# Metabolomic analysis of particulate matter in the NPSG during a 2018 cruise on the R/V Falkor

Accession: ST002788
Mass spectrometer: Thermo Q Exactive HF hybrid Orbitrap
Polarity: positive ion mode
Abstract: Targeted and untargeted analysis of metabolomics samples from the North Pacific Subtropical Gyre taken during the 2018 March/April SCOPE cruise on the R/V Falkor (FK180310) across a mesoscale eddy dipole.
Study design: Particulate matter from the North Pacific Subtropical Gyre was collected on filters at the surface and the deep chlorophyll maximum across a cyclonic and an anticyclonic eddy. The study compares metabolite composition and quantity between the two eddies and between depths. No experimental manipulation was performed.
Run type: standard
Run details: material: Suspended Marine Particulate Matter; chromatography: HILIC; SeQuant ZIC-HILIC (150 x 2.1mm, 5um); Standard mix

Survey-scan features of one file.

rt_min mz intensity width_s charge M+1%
21.51 340.882 8.9e6 4 1 4
21.51 358.880 6.3e6 5 1 14
21.51 318.900 5.3e6 4 1 3
21.51 296.918 4.7e6 4 1 3
21.51 380.875 4.0e6 4 1 3
21.51 398.873 3.1e6 5 1 16
21.51 464.845 3.0e6 4 1 19
21.51 402.882 2.7e6 4 - -
21.51 380.900 2.4e6 4 - -
21.51 446.846 2.2e6 4 - -
21.51 526.884 1.9e6 4 - -
21.51 208.939 1.9e6 5 - -
21.51 530.815 1.9e6 4 1 19
21.51 464.883 1.9e6 4 - -
21.51 212.936 1.8e6 6 - -
21.51 424.864 1.5e6 7 - -
21.51 548.865 1.4e6 4 - -
21.51 486.865 1.4e6 5 - -
21.51 252.928 1.2e6 4 - -
21.51 424.851 1.1e6 4 1 20
21.51 486.839 1.1e6 6 - -
21.51 358.918 1.0e6 5 - -
21.51 570.847 1.0e6 3 - -
21.51 570.809 9.9e5 7 1 19
21.51 632.848 9.9e5 4 - -
21.51 314.903 9.5e5 4 - -
21.51 552.811 7.9e5 6 - -
21.51 610.865 7.5e5 4 - -
21.51 636.780 7.2e5 4 1 19
21.51 716.830 6.1e5 3 - -
21.51 508.848 5.9e5 3 - -
21.51 654.829 5.6e5 5 - -
21.51 374.858 5.5e5 5 - -
21.51 694.848 5.3e5 3 - -
21.51 372.893 4.8e5 4 - -
21.51 548.815 4.6e5 8 1 23
21.51 442.901 3.9e5 4 - -
21.51 504.837 3.8e5 4 - -
21.51 592.829 3.8e5 3 - -
21.51 420.867 3.6e5 4 - -
21.51 676.773 3.4e5 4 - -
21.51 354.895 3.3e5 4 - -
21.51 738.813 3.2e5 3 - -
21.51 800.813 3.0e5 4 - -
21.51 676.810 2.8e5 3 - -
21.53 85.077 3.0e7 3 - -
21.53 111.092 1.2e7 5 - -
21.53 112.087 9.4e6 4 - -
21.53 122.071 2.2e6 4 - -
21.53 110.072 2.0e6 3 - -
21.53 87.056 2.0e6 5 - -
21.53 82.538 1.9e6 65 - -
21.53 69.045 3.6e5 4 - -
